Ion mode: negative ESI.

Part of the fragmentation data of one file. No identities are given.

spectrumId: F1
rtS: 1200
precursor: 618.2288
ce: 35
mz_array: [265.131, 283.141, 380.157, 397.184, 479.193, 494.200, 600.217, 600.718, 601.218, 608.235, 608.731, 609.223, 609.724, 610.224]
intensity_array: [3, 13, 13, 12, 3, 26, 35, 22, 8, 4, 8, 100, 46, 8]

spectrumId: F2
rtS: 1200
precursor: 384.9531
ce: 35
mz_array: [187.007, 305.004, 316.965, 317.968]
intensity_array: [9, 4, 100, 8]

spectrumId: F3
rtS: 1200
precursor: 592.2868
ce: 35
mz_array: [240.136, 280.130, 310.141, 311.125, 364.151, 382.162, 408.141, 426.152, 427.155, 477.241, 480.228, 480.729, 525.767, 526.268, 534.280, 534.774, 535.274, 535.776, 540.230, 548.293, 570.291, 570.792, 571.294, 583.281]
intensity_array: [4, 4, 13, 4, 9, 16, 12, 35, 6, 4, 8, 4, 6, 3, 61, 100, 43, 8, 5, 3, 75, 42, 10, 4]

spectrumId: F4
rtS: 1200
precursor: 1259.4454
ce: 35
mz_array: [444.154, 501.175, 630.217, 648.227, 710.206, 728.217, 729.221, 745.244, 746.240, 763.254, 842.260, 843.261, 860.273, 1223.425, 1224.422, 1241.436, 1242.437]
intensity_array: [3, 6, 8, 4, 3, 38, 11, 14, 7, 14, 27, 10, 6, 26, 13, 100, 38]

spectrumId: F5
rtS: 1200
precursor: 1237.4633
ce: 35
mz_array: [479.193, 608.235, 706.235, 707.238, 723.262, 724.259, 740.288, 741.276, 802.268, 820.278, 821.280, 837.304, 838.290, 855.315, 1201.443, 1202.442, 1218.469, 1219.455, 1220.456]
intensity_array: [6, 9, 26, 7, 10, 4, 4, 4, 3, 59, 19, 4, 8, 4, 36, 19, 5, 100, 42]

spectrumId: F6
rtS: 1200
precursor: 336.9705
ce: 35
mz_array: [207.012, 208.016]
intensity_array: [100, 9]

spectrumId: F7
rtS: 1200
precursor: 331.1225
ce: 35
mz_array: [96.961, 177.129, 181.017, 187.007, 203.083, 224.986, 228.103, 231.114, 245.155, 250.940, 258.937, 269.129, 270.035, 286.001, 288.046, 289.075, 289.119, 295.170, 301.075, 302.078, 302.843, 313.111, 313.181, 315.160, 316.059, 316.098, 317.101, 331.122]
intensity_array: [29, 7, 4, 39, 23, 5, 5, 5, 6, 6, 8, 4, 7, 7, 5, 5, 6, 4, 100, 9, 5, 22, 8, 11, 8, 32, 4, 36]

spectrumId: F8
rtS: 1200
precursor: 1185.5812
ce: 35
mz_array: [644.345, 758.424, 759.421, 911.502, 955.492, 956.495, 1052.547, 1069.574, 1070.556, 1071.553, 1079.590, 1141.592, 1167.571]
intensity_array: [12, 35, 4, 5, 25, 4, 10, 91, 100, 18, 4, 4, 8]

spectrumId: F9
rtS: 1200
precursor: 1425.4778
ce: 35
mz_array: [1219.453, 1220.454, 1237.464, 1238.467]
intensity_array: [11, 5, 100, 44]

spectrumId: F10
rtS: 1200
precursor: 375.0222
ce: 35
mz_array: [107.050, 187.007, 188.010, 241.988, 247.119, 266.829, 266.965, 267.031, 267.740, 267.807, 268.036, 268.814, 268.906, 285.042, 286.040, 287.939, 295.905, 295.982, 295.999, 303.114, 306.936, 307.856, 330.012, 331.020, 331.874, 338.155]
intensity_array: [4, 100, 6, 3, 5, 4, 3, 54, 3, 7, 4, 10, 8, 16, 11, 7, 3, 6, 5, 4, 16, 4, 5, 9, 15, 4]

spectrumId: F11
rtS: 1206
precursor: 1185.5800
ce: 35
mz_array: [644.341, 758.420, 759.421, 911.499, 955.489, 956.492, 1052.542, 1069.568, 1070.555, 1071.554, 1079.588, 1141.590, 1167.568, 1168.571]
intensity_array: [9, 29, 6, 4, 23, 6, 8, 79, 100, 26, 4, 5, 26, 9]

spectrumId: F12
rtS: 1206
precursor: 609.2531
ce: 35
mz_array: [503.226, 533.236, 534.239, 563.247, 564.250]
intensity_array: [7, 30, 6, 100, 16]

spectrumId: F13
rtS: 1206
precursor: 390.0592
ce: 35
mz_array: [342.091, 343.094]
intensity_array: [100, 14]

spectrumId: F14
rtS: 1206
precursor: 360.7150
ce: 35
mz_array: [171.102, 180.912, 187.007, 199.133, 201.113, 209.118, 211.133, 215.128, 229.144, 237.149, 249.149, 255.159, 267.160, 273.153, 273.170, 281.034, 285.170, 289.181, 291.883, 292.987, 303.181, 314.985, 325.202, 343.212, 360.714]
intensity_array: [14, 3, 29, 6, 51, 13, 5, 5, 12, 8, 3, 4, 5, 6, 17, 11, 5, 5, 12, 5, 5, 9, 9, 100, 8]

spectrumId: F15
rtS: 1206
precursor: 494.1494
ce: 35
mz_array: [175.025, 193.036, 303.093, 304.101, 305.105, 318.117, 319.121, 319.191, 432.192, 433.195, 435.202, 476.183, 477.213]
intensity_array: [9, 60, 16, 100, 13, 79, 11, 71, 16, 3, 9, 4, 83]

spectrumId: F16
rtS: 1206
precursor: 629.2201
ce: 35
mz_array: [265.131, 283.141, 380.157, 381.161, 611.209, 611.709, 612.209, 620.213, 620.715, 621.216]
intensity_array: [4, 18, 23, 3, 13, 9, 4, 100, 47, 10]

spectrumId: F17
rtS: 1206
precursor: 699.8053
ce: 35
mz_array: [298.068, 546.253, 546.754, 555.259, 555.761, 594.762, 595.262, 595.763, 603.767, 604.268, 604.768, 672.789, 673.286, 673.787, 680.749, 681.247, 681.794, 682.293, 682.793, 689.753, 690.799, 691.299]
intensity_array: [5, 6, 7, 11, 7, 12, 13, 6, 34, 25, 8, 16, 17, 7, 3, 3, 100, 85, 24, 6, 44, 8]

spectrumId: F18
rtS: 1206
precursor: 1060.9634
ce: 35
mz_array: [906.899, 907.402, 921.906, 922.407, 1002.941, 1013.956, 1014.458, 1014.954, 1015.446, 1015.943, 1023.942, 1024.444, 1024.945, 1028.960, 1029.463, 1029.956, 1030.448, 1030.947, 1031.451, 1036.950, 1037.452, 1037.952, 1038.948, 1039.449, 1045.956, 1046.457, 1046.957, 1047.458]
intensity_array: [6, 7, 6, 6, 7, 13, 16, 15, 11, 5, 14, 17, 10, 13, 12, 11, 7, 8, 8, 22, 25, 14, 10, 10, 88, 100, 54, 14]

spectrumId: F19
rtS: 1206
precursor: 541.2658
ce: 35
mz_array: [335.223, 423.239, 449.254, 474.175, 481.243, 493.244, 494.248, 495.153, 511.254, 512.258, 523.254, 524.257]
intensity_array: [12, 6, 23, 9, 23, 15, 4, 3, 81, 18, 100, 16]

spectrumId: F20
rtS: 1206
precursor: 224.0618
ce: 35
mz_array: [96.960, 195.100]
intensity_array: [100, 7]

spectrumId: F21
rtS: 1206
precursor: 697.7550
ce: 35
mz_array: [283.142, 380.158, 477.174, 495.184, 496.166, 670.739, 671.241, 679.253, 679.744, 680.245, 680.747, 688.257, 688.750, 689.251]
intensity_array: [10, 21, 6, 4, 8, 12, 8, 10, 100, 73, 24, 21, 76, 25]

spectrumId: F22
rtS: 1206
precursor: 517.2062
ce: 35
mz_array: [319.192, 320.195, 339.158, 341.103, 357.168, 359.184, 383.183, 391.065, 393.204, 401.194, 402.199, 409.199, 411.180, 413.194, 431.228, 437.194, 438.198, 448.865, 455.205, 457.184, 457.245, 458.189, 470.178, 472.172, 472.210, 473.214, 499.194, 500.198]
intensity_array: [63, 8, 27, 9, 6, 17, 19, 9, 9, 52, 8, 16, 13, 7, 18, 62, 9, 10, 21, 100, 13, 17, 6, 7, 10, 37, 51, 11]

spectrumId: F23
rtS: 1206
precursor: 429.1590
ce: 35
mz_array: [175.024, 251.129, 252.132, 299.081, 349.202, 350.205, 360.992, 361.925, 382.162, 383.167, 411.202]
intensity_array: [3, 3, 4, 7, 100, 18, 10, 4, 19, 6, 6]

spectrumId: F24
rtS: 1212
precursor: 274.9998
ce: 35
mz_array: [207.012, 208.016]
intensity_array: [100, 8]

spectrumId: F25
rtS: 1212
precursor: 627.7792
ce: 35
mz_array: [522.736, 523.237, 523.741, 531.741, 600.762, 601.261, 601.762, 609.767, 610.267, 610.768, 618.773, 619.273]
intensity_array: [8, 6, 5, 4, 20, 15, 7, 100, 66, 22, 43, 9]

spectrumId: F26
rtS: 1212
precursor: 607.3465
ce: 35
mz_array: [184.072, 213.124, 236.140, 279.146, 280.130, 297.156, 326.208, 381.250, 393.251, 395.302, 410.241, 411.223, 421.282, 439.292, 440.295, 464.288, 490.268, 496.313, 497.317, 545.344, 554.309, 555.312, 561.162, 563.356, 564.359, 589.336]
intensity_array: [18, 50, 5, 4, 4, 6, 17, 24, 5, 5, 19, 6, 5, 100, 15, 3, 3, 27, 4, 10, 7, 7, 5, 36, 8, 11]

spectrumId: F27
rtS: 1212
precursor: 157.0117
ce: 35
mz_array: [89.024]
intensity_array: [100]

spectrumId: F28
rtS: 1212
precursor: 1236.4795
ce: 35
mz_array: [479.193, 608.235, 706.236, 723.262, 740.286, 820.278, 821.281, 837.302, 838.292, 1200.457, 1201.443, 1218.468, 1219.462, 1220.456]
intensity_array: [4, 5, 9, 10, 6, 37, 5, 5, 4, 8, 24, 100, 77, 4]

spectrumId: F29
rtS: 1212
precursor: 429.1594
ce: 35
mz_array: [113.024, 157.012, 175.025, 176.028, 193.035, 233.118, 251.129, 252.132, 253.135, 292.987, 299.081, 300.084, 345.131, 349.202, 350.205, 360.895, 360.917, 360.972, 360.993, 361.925, 369.192, 383.173, 383.205, 386.151, 410.197, 411.203, 411.238, 414.041]
intensity_array: [10, 11, 25, 10, 4, 6, 36, 69, 10, 19, 54, 11, 5, 68, 12, 18, 6, 8, 30, 25, 5, 5, 16, 100, 5, 21, 9, 5]

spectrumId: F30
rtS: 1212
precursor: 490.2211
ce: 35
mz_array: [189.129, 190.132, 224.069, 233.118, 242.080, 265.144, 313.238, 431.147, 458.194, 459.198]
intensity_array: [66, 5, 7, 18, 4, 13, 4, 19, 100, 13]

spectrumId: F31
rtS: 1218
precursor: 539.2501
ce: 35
mz_array: [333.207, 421.223, 479.228, 480.232, 491.228, 503.228, 509.238, 510.242, 521.239, 522.242]
intensity_array: [9, 6, 29, 6, 9, 4, 96, 19, 100, 20]

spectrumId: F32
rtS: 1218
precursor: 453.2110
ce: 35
mz_array: [223.059, 289.106, 307.116, 385.223, 386.226, 389.194, 407.205, 408.208]
intensity_array: [4, 6, 11, 84, 13, 15, 100, 16]

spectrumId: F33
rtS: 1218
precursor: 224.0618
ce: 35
mz_array: [96.960]
intensity_array: [100]

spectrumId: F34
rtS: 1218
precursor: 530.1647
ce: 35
mz_array: [462.177, 463.180]
intensity_array: [100, 19]

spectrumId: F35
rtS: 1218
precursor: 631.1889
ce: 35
mz_array: [279.125, 455.156, 456.159]
intensity_array: [15, 100, 11]

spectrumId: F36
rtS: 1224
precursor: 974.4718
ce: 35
mz_array: [837.430, 837.932, 885.940, 886.436, 886.935, 894.944, 895.445, 895.947, 916.957, 917.458, 917.960, 934.447, 934.944, 935.443, 943.452, 943.953, 944.453, 944.954, 952.457, 952.958, 953.459, 953.961]
intensity_array: [4, 5, 4, 8, 5, 24, 24, 10, 9, 10, 3, 4, 8, 7, 35, 38, 17, 4, 96, 100, 43, 9]

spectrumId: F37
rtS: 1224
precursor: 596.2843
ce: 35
mz_array: [187.098, 224.070, 258.171, 394.164, 395.167, 412.174, 426.190, 537.210, 538.214, 553.245]
intensity_array: [20, 5, 20, 100, 17, 12, 11, 48, 13, 5]

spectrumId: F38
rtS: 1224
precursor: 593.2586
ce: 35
mz_array: [525.270, 526.273, 547.251, 549.343]
intensity_array: [100, 17, 8, 7]

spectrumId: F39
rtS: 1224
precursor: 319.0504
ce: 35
mz_array: [293.070, 294.074]
intensity_array: [100, 10]

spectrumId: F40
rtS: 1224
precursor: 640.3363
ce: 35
mz_array: [462.286, 463.289, 464.298, 465.301, 571.952, 573.118, 577.320, 578.331, 594.195, 597.051, 621.311, 622.318]
intensity_array: [29, 100, 68, 7, 4, 4, 3, 4, 3, 18, 8, 7]

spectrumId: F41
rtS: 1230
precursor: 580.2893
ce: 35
mz_array: [171.103, 201.113, 202.117, 378.168, 396.179, 397.183, 408.179, 426.190, 427.193, 521.215, 522.218, 536.240, 537.250, 563.230]
intensity_array: [51, 77, 4, 6, 34, 4, 6, 47, 5, 100, 16, 4, 25, 13]

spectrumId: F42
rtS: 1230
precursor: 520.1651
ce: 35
mz_array: [329.109, 330.117, 331.120, 344.133, 345.135, 477.212]
intensity_array: [6, 100, 13, 49, 8, 5]

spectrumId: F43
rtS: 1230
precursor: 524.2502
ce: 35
mz_array: [175.025, 247.134, 253.134, 285.124, 348.218, 479.245, 480.248]
intensity_array: [6, 9, 3, 10, 100, 70, 18]

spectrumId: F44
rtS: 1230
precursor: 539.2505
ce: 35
mz_array: [193.036, 247.171, 248.174, 285.125, 286.129, 299.141, 300.144, 305.213, 306.216, 332.195, 333.208, 334.211, 345.208, 346.211, 365.234, 367.186, 388.221, 460.307, 461.310, 480.232, 481.242, 481.303, 482.247, 496.279, 497.282, 519.149, 522.242, 523.248]
intensity_array: [11, 17, 18, 10, 11, 19, 21, 17, 30, 11, 46, 100, 10, 26, 16, 10, 13, 16, 9, 58, 71, 20, 22, 73, 23, 14, 63, 35]

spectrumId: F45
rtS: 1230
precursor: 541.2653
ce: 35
mz_array: [193.035, 247.170, 248.174, 299.140, 300.143, 301.181, 305.211, 306.215, 332.195, 333.207, 334.210, 335.223, 336.227, 345.207, 346.210, 347.220, 365.233, 388.221, 480.231, 481.243, 482.248, 496.278, 497.283, 519.148, 522.242, 523.251, 526.147, 527.118]
intensity_array: [20, 12, 14, 9, 15, 32, 17, 25, 10, 43, 79, 100, 18, 10, 23, 13, 13, 12, 43, 86, 31, 45, 15, 19, 52, 52, 11, 16]

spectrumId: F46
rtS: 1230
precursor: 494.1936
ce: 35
mz_array: [257.130, 300.111, 301.119, 302.123, 432.193, 450.203, 451.206, 476.183]
intensity_array: [9, 3, 100, 13, 5, 51, 8, 4]

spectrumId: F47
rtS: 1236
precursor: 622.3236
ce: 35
mz_array: [446.291, 447.294, 604.312]
intensity_array: [100, 16, 5]

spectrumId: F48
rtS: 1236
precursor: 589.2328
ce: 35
mz_array: [413.200, 414.203, 491.265, 509.275, 510.278]
intensity_array: [90, 13, 5, 100, 17]

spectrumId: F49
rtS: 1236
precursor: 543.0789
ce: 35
mz_array: [440.051, 441.054, 475.091]
intensity_array: [100, 20, 4]

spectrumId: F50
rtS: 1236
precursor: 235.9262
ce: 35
mz_array: [101.941, 145.931, 193.123]
intensity_array: [31, 100, 3]

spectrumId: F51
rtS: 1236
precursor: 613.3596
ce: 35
mz_array: [355.264, 381.279, 399.289, 415.285, 417.301, 419.317, 421.295, 435.311, 436.313, 437.327, 438.330, 447.312, 477.322, 483.236, 489.323, 495.332, 553.338, 554.307, 568.322, 577.338, 595.292, 595.348, 596.351]
intensity_array: [27, 8, 3, 3, 6, 4, 5, 22, 5, 62, 8, 3, 6, 3, 3, 6, 18, 37, 5, 8, 4, 100, 15]
